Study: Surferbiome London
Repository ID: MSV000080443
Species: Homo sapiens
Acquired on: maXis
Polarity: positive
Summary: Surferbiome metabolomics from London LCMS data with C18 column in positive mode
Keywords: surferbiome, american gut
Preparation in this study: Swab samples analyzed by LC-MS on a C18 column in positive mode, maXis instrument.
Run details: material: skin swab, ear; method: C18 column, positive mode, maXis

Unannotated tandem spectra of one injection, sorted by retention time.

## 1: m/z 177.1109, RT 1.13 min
177.108 31
174.069 28
174.040 21
159.102 65
158.952 23
149.063 30
143.110 21
142.093 28
141.092 74
128.951 21
125.098 28
118.089 21
101.063 30
97.064 100

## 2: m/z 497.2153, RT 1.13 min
338.110 19
337.104 100
331.227 7
299.072 6
297.075 6
219.028 6
198.090 6
197.087 6
194.056 11
185.078 6
183.098 6
167.068 7
153.055 7
133.074 8

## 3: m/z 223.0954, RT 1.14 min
223.093 100
202.054 34
200.971 36
195.049 48
189.008 35
187.094 29
170.993 42
165.090 27
165.054 29
159.120 38
150.024 34
143.108 29
137.136 32
121.099 30

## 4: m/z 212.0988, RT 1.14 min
201.095 7
196.058 7
195.118 7
195.061 9
188.072 7
184.067 7
167.104 8
167.070 11
151.040 8
150.061 11
149.089 7
149.059 100
106.134 8
105.031 43

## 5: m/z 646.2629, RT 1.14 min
477.391 16
366.138 16
337.103 78
333.162 18
332.148 23
330.931 19
316.134 18
315.121 100
299.162 17
266.102 15
261.109 17
150.062 25
149.059 88
138.181 18

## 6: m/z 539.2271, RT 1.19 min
519.004 16
381.107 13
361.006 13
353.118 12
340.117 13
339.154 12
338.105 37
337.105 100
330.154 12
325.092 12
229.160 13
226.116 21
225.110 37
149.064 14

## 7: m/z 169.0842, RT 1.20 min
169.087 70
153.093 94
153.051 88
152.073 77
151.112 84
151.077 92
146.976 75
141.086 67
131.999 86
123.076 100
111.047 78
110.974 75
109.064 64
109.024 77

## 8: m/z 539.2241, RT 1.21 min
460.129 12
413.079 13
339.099 11
338.144 12
338.109 20
337.143 11
337.105 100
329.071 11
327.116 12
225.135 15
225.110 35
224.089 14
197.131 11
149.060 32

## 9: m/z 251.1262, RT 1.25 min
241.104 36
238.077 54
230.205 54
216.128 38
212.114 50
199.135 36
193.055 100
184.102 47
173.085 44
150.094 41
111.116 54
106.037 46
105.033 36
93.065 52

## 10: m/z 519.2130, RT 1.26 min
498.484 53
409.193 55
355.145 50
354.172 52
354.116 56
337.105 77
252.016 51
234.082 50
233.079 71
209.065 52
205.099 93
188.072 100
166.083 63
159.100 50

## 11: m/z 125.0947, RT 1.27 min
125.094 77
119.949 79
107.085 95
102.025 100
97.064 100
91.053 56

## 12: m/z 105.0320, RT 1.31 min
105.033 100
99.531 24

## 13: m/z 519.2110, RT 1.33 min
365.159 22
337.103 42
302.050 19
283.057 18
264.063 24
258.159 22
252.057 23
245.031 29
239.142 21
228.961 23
221.048 23
205.137 24
205.098 100
188.072 35

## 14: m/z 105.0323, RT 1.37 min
105.032 100
87.041 8
86.952 6

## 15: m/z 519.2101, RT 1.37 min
416.058 24
413.220 29
385.064 22
340.239 23
338.137 24
338.112 23
337.099 39
310.991 24
309.166 23
309.129 25
205.094 100
189.075 23
188.069 88
150.060 22

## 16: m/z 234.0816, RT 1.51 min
234.078 100
232.136 68
225.841 45
217.141 83
217.100 85
199.059 38
197.009 76
193.047 68
188.067 38
187.098 56
181.083 41
153.085 62
141.089 60
108.086 81

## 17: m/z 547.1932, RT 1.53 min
339.110 6
338.109 29
337.105 100
233.080 12

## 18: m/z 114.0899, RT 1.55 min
114.090 100
97.077 11
97.064 7
85.062 8

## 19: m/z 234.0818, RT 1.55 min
234.082 100
230.954 34
223.015 29
218.114 32
215.086 23
215.025 31
213.074 29
199.132 31
181.041 30
167.032 26
157.090 22
129.103 40
105.033 34
95.047 34

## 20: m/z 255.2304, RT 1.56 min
239.149 65
237.226 81
225.077 62
219.214 92
213.114 56
197.011 73
173.129 57
164.079 58
143.105 69
126.946 68
117.095 65
111.080 56
109.097 100
105.035 65

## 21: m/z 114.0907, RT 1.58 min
114.284 2
114.091 100
113.057 7

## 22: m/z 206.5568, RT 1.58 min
204.961 45
199.023 55
195.047 100
187.092 43
186.958 42
177.017 52
166.055 50
160.988 54
149.095 47
146.059 47
115.075 50
106.035 58
105.043 54
102.059 45

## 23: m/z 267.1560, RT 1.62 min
267.157 100
256.896 27
249.142 37
241.034 22
209.264 22
209.040 29
207.104 27
204.066 27
199.000 30
183.095 25
180.002 30
158.071 30
141.957 38
137.127 23

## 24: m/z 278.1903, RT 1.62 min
267.089 72
258.108 61
233.133 100
224.967 70
220.062 74
219.050 69
191.085 93
181.046 72
159.110 63
155.089 63
118.048 78
106.040 63
105.074 76
91.055 92

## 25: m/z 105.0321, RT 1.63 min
105.033 100
83.014 41

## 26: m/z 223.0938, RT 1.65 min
223.096 100
218.020 42
207.139 50
207.110 37
196.131 37
181.091 37
170.067 45
168.975 46
166.096 43
158.071 41
149.095 38
143.089 40
131.075 46
80.939 37

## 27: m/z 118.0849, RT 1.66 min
118.086 100
113.963 16
106.033 30
99.948 13
75.880 2

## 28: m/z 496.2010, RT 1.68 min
339.115 18
338.108 33
337.105 100
326.143 13
320.012 13
317.124 15
284.215 15
281.103 13
264.085 12
214.970 12
194.057 12
186.079 12
153.054 29
132.104 11

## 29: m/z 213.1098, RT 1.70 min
213.107 55
202.083 59
197.020 52
195.102 50
170.126 70
169.086 66
167.073 54
153.092 48
151.068 85
150.064 100
135.114 53
123.041 47
107.045 64
106.036 57

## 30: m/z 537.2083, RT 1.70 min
535.128 15
445.159 12
418.116 13
389.088 12
370.108 14
356.008 15
355.108 20
339.117 12
338.108 37
337.105 100
335.099 13
309.167 15
285.064 13
225.108 24

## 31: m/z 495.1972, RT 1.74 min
394.150 8
347.148 12
340.029 7
338.104 18
337.105 100
317.147 7
263.091 9
253.087 9
249.118 7
225.112 8
185.078 27
181.083 8
180.990 8
170.062 7

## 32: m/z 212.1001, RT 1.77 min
197.098 9
195.132 13
195.102 15
195.063 10
190.081 8
150.063 23
149.060 100
147.078 8
133.060 7
106.034 13
105.031 48
103.088 8
99.043 8
83.924 8

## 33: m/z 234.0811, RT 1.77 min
234.080 100
217.173 34
217.108 51
204.054 49
201.114 38
200.123 57
199.091 68
195.110 75
195.066 47
183.060 33
164.067 36
163.147 58
163.076 47
149.039 15

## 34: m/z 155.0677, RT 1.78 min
145.016 44
140.048 43
139.080 48
137.093 75
137.064 50
131.985 42
126.101 42
119.089 41
115.133 44
111.079 58
109.098 100
105.031 44
95.084 44
83.047 45

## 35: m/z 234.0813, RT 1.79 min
234.082 100
216.061 32
199.090 33
188.872 34
187.098 36
181.102 33
178.031 32
176.037 34
157.083 43
139.084 40
129.051 31
106.033 31
100.992 41
98.068 32

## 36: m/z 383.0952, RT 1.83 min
383.098 100
381.135 17
329.097 13
279.168 15
266.073 15
252.130 17
239.090 14
223.098 20
203.127 14
195.061 12
183.100 15
181.086 14
139.110 12
120.081 16

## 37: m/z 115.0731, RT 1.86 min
115.071 100
97.063 91
96.079 74
81.107 23

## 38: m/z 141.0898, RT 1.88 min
141.089 100
125.960 28
125.093 25
124.079 33
123.973 38
123.077 27
116.968 42
113.101 32
109.026 43
102.987 37
97.990 40
97.063 48
95.085 56
82.026 73

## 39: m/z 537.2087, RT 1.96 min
338.108 18
337.167 10
337.106 100
323.059 7
305.133 7
292.087 6
285.235 6
281.141 6
238.104 6
226.074 8
225.109 17
223.092 7
221.073 6
185.082 10

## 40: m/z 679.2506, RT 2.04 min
367.140 7
366.218 4
366.139 30
365.137 100
338.107 14
337.105 64
236.051 4

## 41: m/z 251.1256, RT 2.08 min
251.125 100
232.091 24
231.123 23
217.108 16
208.014 16
191.097 17
182.093 18
159.102 18
159.042 17
146.117 19
109.066 20
105.029 15
90.056 18
86.095 21

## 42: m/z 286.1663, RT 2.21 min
286.166 65
270.171 50
268.154 100
249.149 56
226.927 37
226.086 48
208.896 43
199.076 40
193.124 84
165.127 37
135.077 60
107.083 57
106.072 37
93.069 37

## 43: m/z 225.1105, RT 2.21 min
225.109 100
222.021 26
216.067 28
209.152 42
207.135 40
191.108 29
183.076 26
166.062 26
161.095 27
154.095 26
137.106 30
123.116 27
121.102 27
107.046 43

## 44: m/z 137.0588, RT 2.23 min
137.058 100
122.036 15
110.071 14
109.103 15
79.015 18

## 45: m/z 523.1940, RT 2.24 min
365.140 9
339.114 10
338.109 43
337.104 100
323.159 8
315.138 9
281.137 8
268.067 8
251.136 9
209.080 14
191.152 9
185.078 9
180.092 9
174.098 9

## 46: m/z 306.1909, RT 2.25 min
288.181 82
271.177 45
270.172 100
267.059 41
239.121 38
185.082 46
181.051 59
177.131 39
159.108 39
153.134 38
140.104 48
97.065 53
93.067 51
76.036 59

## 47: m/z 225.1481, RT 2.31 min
213.081 41
209.079 59
207.139 100
207.103 65
190.131 40
181.051 71
167.069 56
165.129 68
149.110 42
131.087 37
125.060 39
124.049 45
123.117 93
85.026 98

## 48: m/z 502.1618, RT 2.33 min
502.162 100
486.095 17
422.680 17
317.090 31
285.107 29
272.187 19
263.133 20
245.135 22
207.138 21
199.098 18
184.116 21
181.058 20
151.080 18
149.063 23

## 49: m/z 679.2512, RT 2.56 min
578.699 5
467.191 9
383.207 5
366.140 32
365.137 100
359.154 5
351.145 5
339.113 7
338.110 13
337.106 41
325.081 5
289.190 5
265.145 7
247.139 7

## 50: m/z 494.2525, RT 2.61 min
494.253 100
476.242 11
356.188 10
355.209 10
298.198 10
297.163 10
283.150 13
215.147 10
215.066 11
205.160 23
179.048 10
162.023 16
145.060 10
87.042 11

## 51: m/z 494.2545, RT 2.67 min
494.253 100
492.234 8
476.244 16
458.232 8
321.126 9
314.180 9
298.202 17
223.168 9
214.142 11
205.158 17
203.138 10
177.165 10
162.021 15
145.102 8

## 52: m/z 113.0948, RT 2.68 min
113.096 100
96.891 6
96.088 21
95.083 81
79.983 22

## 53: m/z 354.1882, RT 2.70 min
354.189 100
337.191 9
308.996 11
259.176 9
256.043 9
252.199 9
239.044 9
222.125 12
187.147 10
175.149 10
143.079 9
113.095 10
95.083 10
93.067 9

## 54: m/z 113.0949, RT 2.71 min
113.093 34
102.007 39
95.083 100

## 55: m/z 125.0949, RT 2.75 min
125.094 100
120.999 3
98.102 22
97.104 23
97.061 24
91.051 31
83.092 28

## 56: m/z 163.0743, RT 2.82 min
163.075 100
146.055 21
145.047 9
144.968 16
135.079 6
135.049 19
131.049 35
118.058 15
117.086 21
116.041 22
105.031 68
103.052 16
97.962 19
95.087 22

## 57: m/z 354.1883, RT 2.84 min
354.190 100
352.174 7
337.186 7
336.176 14
296.144 8
279.157 7
231.147 7
229.166 7
185.083 7
123.116 6
123.040 10
107.051 7
97.062 7
84.044 7

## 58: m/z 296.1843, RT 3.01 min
296.184 100
280.038 27
221.156 36
219.102 33
203.145 40
190.081 26
181.047 50
177.115 26
167.065 41
166.124 26
146.099 27
123.048 27
121.037 35
89.059 44

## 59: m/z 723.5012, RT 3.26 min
382.222 11
363.256 26
362.254 100
360.236 14
344.246 9
342.227 12
327.235 13
326.233 51
324.214 27
309.225 10
308.221 13
306.207 8
251.200 29
233.190 9

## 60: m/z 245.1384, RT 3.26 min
245.139 100
227.169 43
226.149 73
210.106 44
203.062 46
194.093 46
189.088 83
163.108 85
149.127 43
125.098 43
124.082 50
121.102 63
107.047 48
93.069 52

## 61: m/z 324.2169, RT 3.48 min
324.218 100
309.207 36
308.216 51
306.209 33
305.177 38
289.170 43
282.124 35
249.183 55
235.132 35
213.164 42
196.131 47
149.100 47
125.097 51
111.083 37

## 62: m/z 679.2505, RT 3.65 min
366.235 9
366.192 11
366.138 23
365.186 22
365.134 100
362.251 36
345.246 11
338.107 19
337.105 65
326.232 19
318.223 10
251.200 15
181.048 10
151.038 18

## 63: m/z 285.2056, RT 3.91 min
268.197 100
267.198 74
267.155 45
251.170 50
220.109 59
213.105 51
207.094 50
197.112 48
171.100 47
158.064 49
157.093 44
147.114 44
107.084 82
99.043 45

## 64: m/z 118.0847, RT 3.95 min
118.086 100
107.006 2

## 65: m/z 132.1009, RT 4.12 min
132.102 100
87.996 6
86.094 46

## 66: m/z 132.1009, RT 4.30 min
132.102 100
115.041 16
113.962 9
90.946 11
88.021 12
87.098 9
86.095 64
86.001 12
78.904 9

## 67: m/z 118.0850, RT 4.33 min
118.086 100
101.056 16
97.990 16

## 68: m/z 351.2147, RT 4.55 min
351.214 100
349.200 28
344.166 12
335.179 14
333.235 11
332.256 12
310.216 12
292.155 12
251.193 18
174.121 12
155.034 13
149.062 20
143.110 12
109.097 13

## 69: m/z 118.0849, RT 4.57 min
118.084 100
91.053 16
76.926 19

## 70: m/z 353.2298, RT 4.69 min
353.230 100
335.219 16
333.207 12
304.137 12
260.133 12
259.161 12
223.089 14
209.120 17
172.129 11
171.084 17
165.056 12
149.095 12
141.089 12
127.112 11

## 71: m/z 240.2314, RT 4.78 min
240.231 61
205.117 26
201.002 23
195.177 21
185.126 22
177.131 27
163.073 100
156.058 32
153.146 25
147.121 29
133.104 21
125.053 27
105.034 55
95.048 31

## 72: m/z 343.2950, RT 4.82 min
343.296 20
325.200 7
291.194 7
289.193 5
263.201 4
241.235 11
240.233 100
211.059 5
189.112 5
183.172 6
164.079 12
163.075 61
105.033 25
97.036 4

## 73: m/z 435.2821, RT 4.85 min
435.280 100
433.257 32
401.238 10
284.148 8
233.079 13
227.128 11
177.077 8
173.094 8
171.099 16
139.051 16
123.119 8
121.103 8
121.038 10
97.104 8

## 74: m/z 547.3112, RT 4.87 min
530.305 15
529.300 43
511.298 13
401.216 13
387.199 15
369.233 14
359.207 18
338.105 26
337.105 100
245.136 16
233.080 17
227.126 22
199.099 20
111.079 13

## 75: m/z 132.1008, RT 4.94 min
132.102 100
113.961 12
86.095 50
85.979 14

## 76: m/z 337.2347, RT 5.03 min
337.234 100
335.220 30
335.180 11
331.087 10
321.194 10
321.168 11
319.194 11
317.202 13
237.905 12
205.090 11
173.127 12
140.040 10
126.092 11
93.071 11

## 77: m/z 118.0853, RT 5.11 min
118.086 100
100.788 18
82.012 9

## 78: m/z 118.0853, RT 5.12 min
118.086 100
94.807 28
87.563 27

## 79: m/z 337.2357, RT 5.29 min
337.235 100
335.218 63
319.244 11
283.020 12
227.871 13
201.140 11
185.069 11
176.071 11
174.104 13
155.111 11
119.906 12
111.099 14
105.069 12
102.896 11

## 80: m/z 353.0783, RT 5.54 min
353.077 100
351.211 32
337.237 23
333.238 17
331.669 18
261.221 34
260.162 16
260.114 16
237.105 18
231.141 17
184.073 18
161.115 20
109.026 18
93.071 17

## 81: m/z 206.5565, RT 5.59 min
204.051 23
197.005 18
195.050 22
184.003 16
182.134 22
179.004 31
166.096 17
165.016 17
160.986 16
147.119 20
121.104 17
106.035 21
105.082 23
105.032 100

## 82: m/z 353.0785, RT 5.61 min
353.076 100
351.214 54
337.239 43
335.205 28
319.220 30
261.220 55
259.125 29
233.082 83
227.169 28
212.013 35
179.107 30
177.173 30
118.072 27
107.948 27

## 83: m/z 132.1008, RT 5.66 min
132.101 100
118.031 17
113.965 14
105.072 12
87.098 16
86.095 84
85.058 11

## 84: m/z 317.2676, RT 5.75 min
299.258 5
280.231 5
279.229 9
173.118 4
151.065 8
150.063 44
149.059 100
141.128 4
106.035 5
105.033 11
95.086 4

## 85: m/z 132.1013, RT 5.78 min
132.100 100
86.095 90

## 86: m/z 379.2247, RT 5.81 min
379.225 62
377.251 6
337.107 9
306.156 9
305.155 25
253.116 6
249.090 34
195.130 9
193.026 43
176.015 11
175.015 100
159.130 6
133.065 6
105.031 6

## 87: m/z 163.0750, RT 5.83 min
163.073 100
145.098 13
125.985 20
119.049 24
105.033 86

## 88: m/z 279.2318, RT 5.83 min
261.216 66
243.163 48
237.191 49
233.132 100
223.166 48
219.109 46
205.101 82
191.086 67
179.086 73
123.081 61
111.078 51
107.094 56
105.076 49
81.067 54

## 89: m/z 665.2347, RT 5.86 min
663.426 31
662.399 22
504.348 15
353.219 15
353.080 47
351.180 19
351.122 96
338.106 28
337.177 16
337.102 100
316.162 15
191.138 25
171.102 15
167.105 20

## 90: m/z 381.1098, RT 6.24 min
381.113 100
349.240 32
349.188 30
318.179 26
273.224 26
235.212 27
234.158 27
191.144 27
155.143 30
141.089 29
133.086 26
127.117 26
123.114 26
101.100 31

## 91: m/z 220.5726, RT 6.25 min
215.017 57
209.062 77
199.017 39
183.144 31
180.012 28
175.149 48
163.074 46
160.994 45
154.985 30
135.116 28
105.034 100
95.084 35
93.065 43
75.929 30
